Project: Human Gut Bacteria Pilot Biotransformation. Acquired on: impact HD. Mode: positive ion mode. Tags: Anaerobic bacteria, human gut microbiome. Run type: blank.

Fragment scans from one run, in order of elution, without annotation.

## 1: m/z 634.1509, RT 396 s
223.037 Th / 19, 224.039 Th / 13, 225.035 Th / 19, 227.017 Th / 10, 284.991 Th / 10, 286.989 Th / 16, 287.988 Th / 8, 299.044 Th / 14, 300.046 Th / 14, 301.043 Th / 21, 302.045 Th / 11, 355.053 Th / 10, 356.058 Th / 22, 357.055 Th / 31, 358.055 Th / 32, 359.054 Th / 11, 361.015 Th / 11, 362.016 Th / 8, 372.091 Th / 7, 373.084 Th / 11, 374.088 Th / 7, 634.152 Th / 100

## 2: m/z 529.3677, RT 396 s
187.999 Th / 4, 201.009 Th / 8, 243.023 Th / 8, 257.079 Th / 4, 283.241 Th / 7, 287.092 Th / 100, 288.092 Th / 21, 289.090 Th / 7, 293.123 Th / 6, 315.126 Th / 4, 417.221 Th / 6, 445.285 Th / 6, 455.291 Th / 43, 456.295 Th / 18, 457.277 Th / 8, 469.310 Th / 4, 473.391 Th / 8, 474.395 Th / 4, 527.315 Th / 5, 527.390 Th / 70

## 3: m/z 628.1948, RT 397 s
72.992 Th / 7, 91.008 Th / 9, 167.022 Th / 12, 223.038 Th / 60, 224.040 Th / 13, 225.018 Th / 29, 284.991 Th / 38, 285.991 Th / 11, 297.065 Th / 8, 299.045 Th / 64, 300.044 Th / 17, 301.043 Th / 9, 303.003 Th / 9, 355.057 Th / 100, 356.058 Th / 35, 357.055 Th / 20, 359.016 Th / 31, 360.016 Th / 10, 371.091 Th / 20, 372.092 Th / 9, 373.073 Th / 9, 429.081 Th / 9

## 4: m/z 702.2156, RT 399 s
167.023 Th / 10, 223.038 Th / 40, 224.040 Th / 9, 225.017 Th / 18, 284.991 Th / 31, 285.994 Th / 7, 297.066 Th / 16, 299.044 Th / 62, 300.044 Th / 12, 301.042 Th / 16, 302.999 Th / 6, 355.057 Th / 100, 356.059 Th / 38, 357.055 Th / 21, 359.015 Th / 49, 360.016 Th / 19, 371.088 Th / 24, 373.069 Th / 8, 429.087 Th / 13, 431.080 Th / 10, 445.113 Th / 12, 699.510 Th / 7

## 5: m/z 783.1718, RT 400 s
115.031 Th / 4, 223.037 Th / 5, 224.037 Th / 4, 225.025 Th / 4, 299.048 Th / 5, 300.046 Th / 6, 301.042 Th / 9, 355.056 Th / 13, 356.056 Th / 5, 357.055 Th / 16, 359.016 Th / 6, 360.015 Th / 3, 371.093 Th / 6, 373.088 Th / 4, 429.080 Th / 3, 431.076 Th / 5, 551.333 Th / 3, 781.196 Th / 14, 781.436 Th / 3, 781.526 Th / 5, 781.593 Th / 3, 783.171 Th / 100

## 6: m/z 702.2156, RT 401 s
91.006 Th / 9, 167.023 Th / 10, 223.039 Th / 53, 224.039 Th / 13, 225.017 Th / 18, 284.990 Th / 16, 285.990 Th / 7, 286.992 Th / 7, 297.065 Th / 13, 299.045 Th / 56, 300.046 Th / 16, 301.043 Th / 11, 355.058 Th / 100, 356.057 Th / 33, 357.055 Th / 15, 359.017 Th / 56, 360.020 Th / 15, 361.012 Th / 13, 371.090 Th / 30, 372.089 Th / 8, 429.080 Th / 19, 430.080 Th / 11

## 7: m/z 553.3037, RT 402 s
123.001 Th / 2, 184.857 Th / 2, 207.075 Th / 2, 223.038 Th / 5, 283.243 Th / 2, 284.990 Th / 3, 297.149 Th / 2, 299.055 Th / 5, 355.054 Th / 5, 413.257 Th / 6, 550.627 Th / 18, 551.321 Th / 2, 551.371 Th / 3, 551.631 Th / 15, 553.304 Th / 100

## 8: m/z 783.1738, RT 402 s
118.080 Th / 12, 124.045 Th / 6, 224.036 Th / 6, 284.988 Th / 6, 298.064 Th / 5, 299.045 Th / 10, 300.046 Th / 8, 301.046 Th / 6, 355.058 Th / 12, 356.057 Th / 7, 357.054 Th / 15, 358.058 Th / 6, 359.058 Th / 7, 371.089 Th / 6, 375.073 Th / 6, 393.290 Th / 27, 394.285 Th / 5, 413.261 Th / 15, 607.390 Th / 5, 663.461 Th / 10, 781.189 Th / 28, 783.172 Th / 100

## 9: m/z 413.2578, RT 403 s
170.975 Th / 7, 188.986 Th / 29, 189.991 Th / 3, 301.125 Th / 57, 302.128 Th / 13, 329.229 Th / 8, 411.339 Th / 8, 413.256 Th / 100

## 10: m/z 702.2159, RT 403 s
167.021 Th / 8, 223.038 Th / 39, 224.039 Th / 12, 225.018 Th / 20, 284.992 Th / 29, 285.991 Th / 7, 297.065 Th / 10, 299.044 Th / 63, 300.045 Th / 21, 301.045 Th / 8, 355.058 Th / 100, 356.057 Th / 37, 357.055 Th / 21, 359.015 Th / 48, 360.015 Th / 18, 361.017 Th / 8, 371.088 Th / 30, 372.089 Th / 11, 373.073 Th / 9, 429.081 Th / 20, 430.085 Th / 8, 445.111 Th / 9

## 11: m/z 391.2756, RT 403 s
148.986 Th / 100, 149.990 Th / 11, 167.001 Th / 10

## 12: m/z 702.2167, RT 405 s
149.009 Th / 7, 167.021 Th / 9, 223.038 Th / 46, 224.039 Th / 10, 225.019 Th / 13, 284.991 Th / 22, 285.993 Th / 8, 297.066 Th / 9, 299.044 Th / 57, 300.045 Th / 14, 301.042 Th / 9, 355.057 Th / 100, 356.059 Th / 38, 357.055 Th / 19, 358.054 Th / 6, 359.017 Th / 46, 360.015 Th / 15, 361.014 Th / 13, 371.090 Th / 25, 372.089 Th / 11, 373.075 Th / 8, 429.080 Th / 24

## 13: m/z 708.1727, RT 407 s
223.037 Th / 9, 225.034 Th / 8, 299.054 Th / 7, 300.047 Th / 7, 301.045 Th / 9, 355.055 Th / 13, 356.057 Th / 14, 357.054 Th / 22, 358.055 Th / 11, 361.015 Th / 10, 372.091 Th / 11, 373.089 Th / 11, 374.087 Th / 9, 430.083 Th / 6, 432.082 Th / 7, 551.328 Th / 12, 552.331 Th / 9, 607.392 Th / 25, 608.392 Th / 10, 663.456 Th / 31, 664.458 Th / 20, 708.172 Th / 100

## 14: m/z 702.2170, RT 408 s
167.022 Th / 13, 223.038 Th / 50, 224.040 Th / 12, 225.018 Th / 16, 284.991 Th / 30, 297.066 Th / 12, 299.045 Th / 57, 300.046 Th / 15, 301.044 Th / 9, 303.003 Th / 8, 355.058 Th / 100, 356.059 Th / 36, 357.055 Th / 21, 359.016 Th / 46, 360.018 Th / 16, 361.015 Th / 11, 371.089 Th / 28, 372.091 Th / 9, 373.074 Th / 10, 429.081 Th / 23, 430.083 Th / 9, 445.113 Th / 7

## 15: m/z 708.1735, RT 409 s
223.039 Th / 17, 224.039 Th / 8, 299.055 Th / 8, 300.047 Th / 8, 301.042 Th / 9, 355.058 Th / 13, 356.059 Th / 17, 357.055 Th / 23, 358.056 Th / 15, 359.056 Th / 9, 360.020 Th / 10, 361.014 Th / 10, 373.090 Th / 16, 374.090 Th / 11, 431.080 Th / 11, 432.082 Th / 8, 551.327 Th / 10, 607.393 Th / 17, 608.396 Th / 9, 663.456 Th / 26, 664.459 Th / 11, 708.172 Th / 100

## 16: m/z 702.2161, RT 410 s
167.022 Th / 14, 223.039 Th / 50, 224.039 Th / 10, 225.018 Th / 20, 284.991 Th / 30, 297.065 Th / 14, 299.045 Th / 58, 300.045 Th / 16, 301.043 Th / 9, 355.057 Th / 100, 356.058 Th / 37, 357.056 Th / 19, 359.016 Th / 50, 360.017 Th / 15, 361.014 Th / 11, 371.090 Th / 30, 372.090 Th / 11, 373.077 Th / 9, 429.081 Th / 24, 430.082 Th / 11, 431.079 Th / 7, 445.111 Th / 7

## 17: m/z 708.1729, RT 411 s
223.038 Th / 12, 224.039 Th / 8, 225.035 Th / 9, 299.048 Th / 9, 301.044 Th / 10, 355.057 Th / 15, 356.058 Th / 19, 357.055 Th / 27, 358.056 Th / 17, 359.054 Th / 8, 361.015 Th / 11, 362.013 Th / 8, 372.092 Th / 10, 373.088 Th / 16, 374.087 Th / 10, 431.078 Th / 11, 432.079 Th / 9, 551.326 Th / 8, 607.390 Th / 14, 663.454 Th / 16, 664.460 Th / 7, 708.173 Th / 100

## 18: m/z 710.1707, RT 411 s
357.056 Th / 5, 495.263 Th / 7, 551.327 Th / 13, 552.329 Th / 5, 607.390 Th / 15, 608.393 Th / 5, 663.455 Th / 10, 707.172 Th / 100, 708.173 Th / 92, 710.171 Th / 33

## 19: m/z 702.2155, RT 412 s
72.992 Th / 7, 167.022 Th / 14, 223.038 Th / 49, 224.039 Th / 9, 225.019 Th / 19, 284.991 Th / 30, 285.991 Th / 7, 297.065 Th / 12, 299.044 Th / 60, 300.045 Th / 15, 301.042 Th / 9, 355.057 Th / 100, 356.058 Th / 34, 357.056 Th / 20, 359.016 Th / 47, 360.016 Th / 16, 361.014 Th / 10, 371.090 Th / 26, 372.091 Th / 10, 373.075 Th / 7, 429.081 Th / 22, 430.081 Th / 9

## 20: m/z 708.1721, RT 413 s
223.039 Th / 16, 224.038 Th / 9, 225.035 Th / 13, 284.990 Th / 7, 286.991 Th / 9, 299.045 Th / 15, 300.046 Th / 13, 301.042 Th / 18, 355.057 Th / 17, 356.058 Th / 24, 357.056 Th / 29, 358.056 Th / 25, 359.054 Th / 7, 360.018 Th / 10, 361.014 Th / 14, 362.013 Th / 11, 373.088 Th / 11, 431.080 Th / 7, 432.079 Th / 8, 551.326 Th / 8, 607.390 Th / 10, 708.172 Th / 100

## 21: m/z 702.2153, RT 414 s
72.992 Th / 7, 167.022 Th / 13, 223.038 Th / 49, 224.039 Th / 10, 225.018 Th / 18, 284.991 Th / 31, 285.992 Th / 8, 297.065 Th / 12, 299.045 Th / 59, 300.045 Th / 16, 301.043 Th / 9, 355.057 Th / 100, 356.058 Th / 34, 357.055 Th / 20, 359.016 Th / 49, 360.017 Th / 17, 361.014 Th / 10, 371.089 Th / 26, 372.090 Th / 9, 373.078 Th / 9, 429.080 Th / 22, 430.081 Th / 10

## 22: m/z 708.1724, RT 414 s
223.039 Th / 23, 224.040 Th / 13, 225.034 Th / 18, 286.989 Th / 13, 299.046 Th / 20, 300.046 Th / 19, 301.043 Th / 24, 302.042 Th / 13, 355.056 Th / 21, 356.058 Th / 28, 357.055 Th / 49, 358.055 Th / 33, 359.016 Th / 12, 359.050 Th / 15, 360.016 Th / 15, 361.014 Th / 23, 362.013 Th / 12, 373.087 Th / 13, 551.327 Th / 22, 607.393 Th / 23, 663.456 Th / 17, 708.171 Th / 100

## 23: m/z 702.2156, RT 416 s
167.022 Th / 14, 223.038 Th / 49, 224.039 Th / 11, 225.018 Th / 19, 284.991 Th / 28, 285.991 Th / 7, 297.065 Th / 12, 299.045 Th / 59, 300.045 Th / 14, 301.042 Th / 10, 355.057 Th / 100, 356.058 Th / 35, 357.055 Th / 21, 359.016 Th / 50, 360.016 Th / 16, 361.014 Th / 10, 371.090 Th / 31, 372.090 Th / 11, 373.077 Th / 9, 429.081 Th / 24, 430.082 Th / 9, 431.080 Th / 6

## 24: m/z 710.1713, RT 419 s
358.052 Th / 4, 359.057 Th / 4, 439.194 Th / 9, 495.261 Th / 56, 496.265 Th / 17, 551.325 Th / 79, 552.331 Th / 26, 553.334 Th / 6, 607.391 Th / 76, 608.397 Th / 26, 609.391 Th / 10, 663.456 Th / 46, 664.458 Th / 22, 707.170 Th / 100, 708.172 Th / 95, 708.514 Th / 4, 710.170 Th / 42

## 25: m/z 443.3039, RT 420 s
243.110 Th / 10, 245.126 Th / 100, 246.131 Th / 17, 443.305 Th / 7

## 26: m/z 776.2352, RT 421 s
167.023 Th / 10, 223.038 Th / 37, 224.039 Th / 11, 225.017 Th / 10, 284.992 Th / 17, 285.989 Th / 6, 297.065 Th / 12, 299.044 Th / 48, 300.047 Th / 11, 301.046 Th / 6, 355.057 Th / 100, 356.058 Th / 36, 357.056 Th / 15, 359.016 Th / 42, 360.017 Th / 12, 361.012 Th / 8, 371.089 Th / 36, 372.092 Th / 12, 373.081 Th / 10, 429.082 Th / 21, 430.080 Th / 6, 445.114 Th / 10

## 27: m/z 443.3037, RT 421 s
243.110 Th / 10, 245.126 Th / 100, 246.130 Th / 14, 263.138 Th / 4

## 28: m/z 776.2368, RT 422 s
167.022 Th / 9, 223.038 Th / 32, 224.041 Th / 9, 225.018 Th / 14, 281.034 Th / 6, 284.991 Th / 24, 297.064 Th / 12, 299.044 Th / 57, 300.047 Th / 13, 355.057 Th / 100, 356.058 Th / 30, 357.057 Th / 20, 359.017 Th / 39, 360.016 Th / 15, 361.012 Th / 6, 371.089 Th / 34, 372.094 Th / 10, 373.074 Th / 11, 415.027 Th / 7, 429.081 Th / 21, 430.081 Th / 9, 445.114 Th / 10

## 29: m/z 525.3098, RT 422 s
184.857 Th / 10, 243.111 Th / 15, 245.127 Th / 100, 246.130 Th / 15, 443.307 Th / 27, 444.306 Th / 5, 522.595 Th / 5

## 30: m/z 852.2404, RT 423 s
72.992 Th / 10, 167.022 Th / 9, 223.039 Th / 40, 224.040 Th / 9, 225.019 Th / 8, 284.990 Th / 12, 297.066 Th / 15, 299.045 Th / 50, 300.047 Th / 14, 355.057 Th / 100, 356.057 Th / 43, 357.059 Th / 21, 359.016 Th / 35, 371.089 Th / 44, 372.093 Th / 21, 373.075 Th / 13, 429.083 Th / 33, 430.082 Th / 14, 431.082 Th / 8, 685.437 Th / 45, 686.443 Th / 30, 687.443 Th / 8

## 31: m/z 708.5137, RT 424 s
184.859 Th / 6, 357.065 Th / 5, 358.066 Th / 4, 439.196 Th / 14, 455.292 Th / 6, 495.259 Th / 50, 496.265 Th / 23, 551.325 Th / 87, 552.332 Th / 34, 607.392 Th / 100, 608.399 Th / 36, 609.407 Th / 11, 663.455 Th / 64, 664.459 Th / 39, 665.453 Th / 7, 705.450 Th / 5, 705.587 Th / 4, 706.378 Th / 6, 708.510 Th / 5

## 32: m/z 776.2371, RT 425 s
167.023 Th / 10, 223.039 Th / 38, 224.040 Th / 7, 225.020 Th / 12, 284.992 Th / 18, 285.992 Th / 6, 297.065 Th / 9, 299.045 Th / 60, 300.045 Th / 15, 301.042 Th / 8, 355.057 Th / 100, 356.058 Th / 40, 357.055 Th / 17, 359.016 Th / 39, 360.015 Th / 13, 361.014 Th / 11, 371.091 Th / 33, 372.092 Th / 12, 373.081 Th / 9, 429.082 Th / 17, 430.082 Th / 10, 445.113 Th / 9

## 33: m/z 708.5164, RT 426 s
184.858 Th / 7, 237.121 Th / 6, 355.055 Th / 6, 356.058 Th / 6, 439.195 Th / 13, 455.290 Th / 8, 469.290 Th / 5, 495.261 Th / 77, 496.261 Th / 18, 497.264 Th / 6, 551.325 Th / 95, 552.327 Th / 38, 553.329 Th / 7, 607.392 Th / 100, 608.397 Th / 38, 609.396 Th / 14, 663.455 Th / 73, 664.461 Th / 31, 665.465 Th / 9, 705.372 Th / 11, 705.526 Th / 11, 708.506 Th / 15

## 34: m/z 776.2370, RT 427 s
167.022 Th / 12, 223.039 Th / 38, 224.040 Th / 6, 225.021 Th / 11, 284.991 Th / 22, 297.066 Th / 11, 299.045 Th / 50, 300.046 Th / 14, 301.044 Th / 7, 355.058 Th / 100, 356.058 Th / 32, 357.057 Th / 17, 359.016 Th / 38, 360.017 Th / 13, 361.015 Th / 9, 371.089 Th / 32, 372.090 Th / 11, 373.078 Th / 7, 429.080 Th / 20, 430.081 Th / 9, 431.079 Th / 7, 445.114 Th / 7

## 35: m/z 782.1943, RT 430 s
223.039 Th / 23, 224.039 Th / 13, 225.035 Th / 15, 284.992 Th / 10, 299.045 Th / 27, 300.046 Th / 18, 301.044 Th / 23, 355.056 Th / 40, 356.058 Th / 38, 357.056 Th / 56, 358.057 Th / 29, 359.017 Th / 19, 359.055 Th / 14, 360.017 Th / 14, 361.014 Th / 21, 362.015 Th / 10, 371.089 Th / 9, 372.089 Th / 12, 373.086 Th / 23, 431.080 Th / 13, 432.083 Th / 9, 782.192 Th / 100

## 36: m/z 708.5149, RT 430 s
184.859 Th / 8, 227.177 Th / 26, 266.873 Th / 5, 359.020 Th / 6, 439.208 Th / 9, 455.289 Th / 6, 495.259 Th / 57, 496.267 Th / 24, 497.269 Th / 9, 551.328 Th / 100, 552.328 Th / 39, 553.328 Th / 9, 607.389 Th / 95, 608.393 Th / 42, 609.404 Th / 11, 663.454 Th / 74, 664.459 Th / 24, 665.467 Th / 9, 705.370 Th / 6, 706.379 Th / 6, 706.489 Th / 6, 708.509 Th / 9

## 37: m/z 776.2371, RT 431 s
167.022 Th / 13, 223.039 Th / 37, 224.039 Th / 7, 225.019 Th / 11, 284.992 Th / 20, 297.066 Th / 12, 299.045 Th / 54, 300.046 Th / 13, 301.043 Th / 8, 355.058 Th / 100, 356.058 Th / 33, 357.056 Th / 17, 359.016 Th / 41, 360.017 Th / 14, 361.015 Th / 9, 371.091 Th / 33, 372.092 Th / 12, 373.078 Th / 10, 429.082 Th / 23, 430.083 Th / 9, 431.080 Th / 5, 445.114 Th / 9

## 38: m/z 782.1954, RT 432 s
167.021 Th / 11, 223.039 Th / 21, 224.039 Th / 12, 225.035 Th / 15, 286.990 Th / 12, 299.045 Th / 22, 300.046 Th / 21, 301.043 Th / 18, 355.058 Th / 34, 356.059 Th / 38, 357.057 Th / 50, 358.056 Th / 31, 359.017 Th / 17, 359.051 Th / 10, 360.017 Th / 13, 361.015 Th / 22, 371.089 Th / 11, 372.091 Th / 12, 373.087 Th / 21, 374.087 Th / 12, 431.080 Th / 14, 782.194 Th / 100

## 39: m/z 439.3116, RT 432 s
104.949 Th / 9, 107.921 Th / 6, 123.000 Th / 5, 162.871 Th / 6, 172.988 Th / 100, 173.992 Th / 11, 184.859 Th / 13, 190.999 Th / 8, 283.098 Th / 5, 439.311 Th / 18

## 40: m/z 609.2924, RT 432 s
95.038 Th / 4, 104.946 Th / 4, 120.926 Th / 5, 138.944 Th / 6, 184.860 Th / 5, 193.057 Th / 5, 195.109 Th / 9, 211.062 Th / 4, 245.123 Th / 4, 279.178 Th / 4, 299.043 Th / 4, 307.134 Th / 4, 337.096 Th / 4, 433.247 Th / 7, 606.447 Th / 5, 607.358 Th / 5, 607.466 Th / 8, 609.292 Th / 100

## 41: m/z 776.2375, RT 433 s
167.022 Th / 12, 223.039 Th / 37, 224.039 Th / 8, 225.019 Th / 12, 284.992 Th / 21, 297.065 Th / 12, 299.045 Th / 54, 300.046 Th / 14, 301.043 Th / 7, 355.058 Th / 100, 356.059 Th / 32, 357.056 Th / 20, 359.017 Th / 41, 360.017 Th / 14, 361.015 Th / 9, 371.090 Th / 35, 372.091 Th / 12, 373.077 Th / 10, 429.082 Th / 23, 430.082 Th / 10, 431.079 Th / 6, 445.113 Th / 10

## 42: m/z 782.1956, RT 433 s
223.038 Th / 17, 224.040 Th / 13, 225.036 Th / 13, 284.993 Th / 11, 299.046 Th / 26, 300.046 Th / 24, 301.042 Th / 27, 355.058 Th / 42, 356.060 Th / 34, 357.056 Th / 62, 358.056 Th / 32, 359.019 Th / 15, 359.053 Th / 13, 360.017 Th / 18, 361.014 Th / 24, 362.014 Th / 13, 371.090 Th / 13, 372.092 Th / 14, 373.089 Th / 21, 374.085 Th / 13, 431.080 Th / 16, 782.194 Th / 100

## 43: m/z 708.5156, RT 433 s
95.036 Th / 6, 104.947 Th / 5, 170.982 Th / 9, 227.176 Th / 79, 228.181 Th / 11, 255.211 Th / 6, 283.248 Th / 5, 407.296 Th / 8, 495.263 Th / 64, 496.269 Th / 17, 551.328 Th / 99, 552.327 Th / 45, 553.330 Th / 9, 607.393 Th / 100, 608.392 Th / 42, 663.456 Th / 83, 664.459 Th / 34, 665.458 Th / 11, 693.526 Th / 5, 705.370 Th / 12, 706.505 Th / 7, 708.510 Th / 11

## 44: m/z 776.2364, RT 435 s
167.022 Th / 10, 223.038 Th / 36, 224.039 Th / 8, 225.019 Th / 12, 284.991 Th / 23, 285.992 Th / 6, 297.065 Th / 12, 299.045 Th / 53, 300.045 Th / 14, 301.043 Th / 7, 355.057 Th / 100, 356.058 Th / 33, 357.055 Th / 20, 359.016 Th / 42, 360.017 Th / 13, 361.015 Th / 8, 371.090 Th / 33, 372.090 Th / 12, 373.077 Th / 10, 429.081 Th / 22, 430.082 Th / 10, 445.113 Th / 8

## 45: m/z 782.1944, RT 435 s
223.039 Th / 31, 224.040 Th / 15, 225.035 Th / 18, 284.991 Th / 15, 285.992 Th / 13, 299.046 Th / 32, 300.046 Th / 25, 301.043 Th / 30, 355.058 Th / 41, 356.058 Th / 41, 357.056 Th / 64, 358.055 Th / 29, 359.016 Th / 18, 359.055 Th / 13, 360.017 Th / 18, 361.014 Th / 29, 362.015 Th / 15, 371.091 Th / 13, 372.091 Th / 17, 373.086 Th / 23, 374.085 Th / 16, 782.193 Th / 100

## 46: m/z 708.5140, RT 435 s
170.981 Th / 4, 184.858 Th / 5, 227.176 Th / 100, 228.180 Th / 15, 255.212 Th / 10, 439.197 Th / 7, 495.263 Th / 42, 496.265 Th / 11, 551.326 Th / 50, 552.329 Th / 14, 607.388 Th / 61, 608.394 Th / 24, 609.397 Th / 5, 663.455 Th / 46, 664.456 Th / 22, 665.461 Th / 8, 705.227 Th / 5, 708.516 Th / 7

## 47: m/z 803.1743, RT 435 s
285.021 Th / 19, 286.021 Th / 7, 359.044 Th / 60, 360.045 Th / 8, 361.044 Th / 10, 362.045 Th / 5, 433.066 Th / 6, 451.262 Th / 5, 467.097 Th / 67, 468.098 Th / 33, 469.096 Th / 26, 470.092 Th / 5, 541.118 Th / 100, 542.119 Th / 49, 543.116 Th / 32, 544.107 Th / 5, 615.138 Th / 12, 685.444 Th / 5, 801.578 Th / 16, 803.180 Th / 7

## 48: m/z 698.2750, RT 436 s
161.102 Th / 15, 167.021 Th / 15, 223.038 Th / 56, 225.023 Th / 26, 226.995 Th / 17, 283.012 Th / 17, 284.990 Th / 30, 285.023 Th / 16, 293.124 Th / 85, 294.125 Th / 24, 299.044 Th / 79, 300.048 Th / 17, 355.058 Th / 100, 356.058 Th / 43, 357.053 Th / 22, 359.016 Th / 36, 360.014 Th / 18, 369.127 Th / 29, 371.088 Th / 23, 425.140 Th / 63, 426.141 Th / 22, 429.084 Th / 24

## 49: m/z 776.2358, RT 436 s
167.022 Th / 13, 223.038 Th / 38, 224.039 Th / 8, 225.019 Th / 10, 284.992 Th / 21, 297.065 Th / 12, 299.044 Th / 55, 300.045 Th / 13, 301.043 Th / 7, 355.057 Th / 100, 356.058 Th / 36, 357.055 Th / 19, 359.016 Th / 42, 360.017 Th / 14, 361.015 Th / 9, 371.090 Th / 33, 372.090 Th / 11, 373.076 Th / 10, 429.080 Th / 22, 430.081 Th / 10, 431.079 Th / 6, 445.112 Th / 8

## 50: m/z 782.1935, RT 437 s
223.038 Th / 24, 224.039 Th / 15, 225.033 Th / 15, 286.990 Th / 14, 299.045 Th / 30, 300.045 Th / 22, 301.042 Th / 36, 355.056 Th / 37, 356.057 Th / 44, 357.056 Th / 66, 358.056 Th / 33, 359.015 Th / 22, 359.055 Th / 15, 360.017 Th / 17, 361.014 Th / 30, 362.014 Th / 13, 371.090 Th / 13, 372.090 Th / 17, 373.085 Th / 17, 374.087 Th / 13, 431.079 Th / 20, 782.191 Th / 100

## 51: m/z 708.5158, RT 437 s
171.104 Th / 8, 227.176 Th / 100, 228.183 Th / 14, 255.212 Th / 12, 283.245 Th / 11, 439.199 Th / 13, 495.260 Th / 73, 496.265 Th / 20, 497.265 Th / 6, 551.327 Th / 98, 552.327 Th / 38, 553.334 Th / 6, 607.393 Th / 85, 608.392 Th / 36, 609.399 Th / 7, 647.417 Th / 11, 663.454 Th / 76, 664.458 Th / 39, 665.461 Th / 7, 705.234 Th / 11, 706.230 Th / 7, 708.513 Th / 6

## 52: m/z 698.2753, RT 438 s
161.100 Th / 16, 167.022 Th / 15, 223.038 Th / 55, 224.041 Th / 11, 225.020 Th / 19, 283.012 Th / 11, 284.991 Th / 29, 293.124 Th / 65, 294.127 Th / 17, 297.061 Th / 11, 299.045 Th / 58, 300.048 Th / 17, 355.058 Th / 100, 356.057 Th / 19, 357.054 Th / 15, 359.016 Th / 33, 360.014 Th / 12, 369.129 Th / 14, 371.089 Th / 24, 425.141 Th / 43, 426.141 Th / 22, 441.171 Th / 11

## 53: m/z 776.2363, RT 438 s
167.022 Th / 12, 223.039 Th / 36, 224.039 Th / 7, 225.019 Th / 12, 284.991 Th / 23, 285.991 Th / 5, 297.065 Th / 12, 299.044 Th / 52, 300.045 Th / 13, 301.043 Th / 7, 355.057 Th / 100, 356.058 Th / 32, 357.055 Th / 19, 359.016 Th / 42, 360.016 Th / 13, 361.012 Th / 8, 371.090 Th / 35, 372.091 Th / 12, 373.076 Th / 10, 429.081 Th / 24, 430.081 Th / 9, 445.112 Th / 8

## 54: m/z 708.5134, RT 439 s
170.980 Th / 8, 227.177 Th / 52, 356.059 Th / 8, 357.054 Th / 8, 360.022 Th / 9, 407.291 Th / 7, 439.199 Th / 11, 495.261 Th / 55, 496.263 Th / 27, 497.268 Th / 6, 551.327 Th / 95, 552.337 Th / 33, 576.490 Th / 6, 607.389 Th / 100, 608.392 Th / 40, 647.425 Th / 10, 663.453 Th / 73, 664.462 Th / 29, 665.465 Th / 14, 705.224 Th / 7, 705.520 Th / 8, 708.517 Th / 14

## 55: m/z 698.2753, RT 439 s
91.008 Th / 12, 161.101 Th / 22, 167.022 Th / 13, 223.038 Th / 79, 224.038 Th / 14, 225.017 Th / 29, 284.991 Th / 34, 285.030 Th / 14, 285.992 Th / 12, 293.123 Th / 53, 294.125 Th / 16, 299.044 Th / 50, 300.045 Th / 15, 355.057 Th / 100, 356.061 Th / 33, 357.054 Th / 22, 359.013 Th / 32, 369.126 Th / 27, 371.090 Th / 33, 425.139 Th / 51, 426.142 Th / 19, 429.083 Th / 14

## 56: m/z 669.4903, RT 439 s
115.070 Th / 2, 119.045 Th / 2, 195.072 Th / 2, 209.043 Th / 2, 227.179 Th / 2, 310.135 Th / 2, 498.265 Th / 2, 503.358 Th / 2, 505.321 Th / 2, 519.260 Th / 3, 531.465 Th / 2, 587.499 Th / 3, 610.482 Th / 2, 613.498 Th / 2, 627.279 Th / 4, 628.286 Th / 3, 646.349 Th / 3, 666.366 Th / 2, 667.363 Th / 2, 667.433 Th / 3, 667.514 Th / 3, 669.492 Th / 100

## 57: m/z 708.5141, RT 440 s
199.141 Th / 7, 223.033 Th / 7, 224.042 Th / 8, 227.177 Th / 42, 283.245 Th / 9, 356.060 Th / 9, 357.059 Th / 11, 407.289 Th / 8, 439.194 Th / 21, 495.260 Th / 63, 496.267 Th / 23, 551.327 Th / 82, 552.333 Th / 32, 607.390 Th / 100, 608.394 Th / 38, 663.458 Th / 63, 664.465 Th / 25, 665.455 Th / 10, 705.500 Th / 8, 706.505 Th / 10, 706.551 Th / 10, 708.517 Th / 12

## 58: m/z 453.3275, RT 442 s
104.946 Th / 4, 184.858 Th / 7, 187.006 Th / 100, 188.010 Th / 13, 205.020 Th / 7, 451.253 Th / 4, 453.327 Th / 14

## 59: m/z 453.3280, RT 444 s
104.947 Th / 5, 187.007 Th / 100, 188.009 Th / 11, 205.020 Th / 11, 453.327 Th / 10

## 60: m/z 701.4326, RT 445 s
153.020 Th / 2, 223.040 Th / 7, 225.024 Th / 3, 284.990 Th / 3, 299.044 Th / 5, 300.042 Th / 2, 355.055 Th / 11, 356.057 Th / 4, 359.015 Th / 4, 360.013 Th / 2, 371.088 Th / 4, 429.079 Th / 4, 459.198 Th / 3, 476.408 Th / 2, 622.414 Th / 2, 698.491 Th / 8, 698.986 Th / 7, 699.328 Th / 2, 699.421 Th / 4, 699.502 Th / 5, 699.565 Th / 4, 701.434 Th / 100
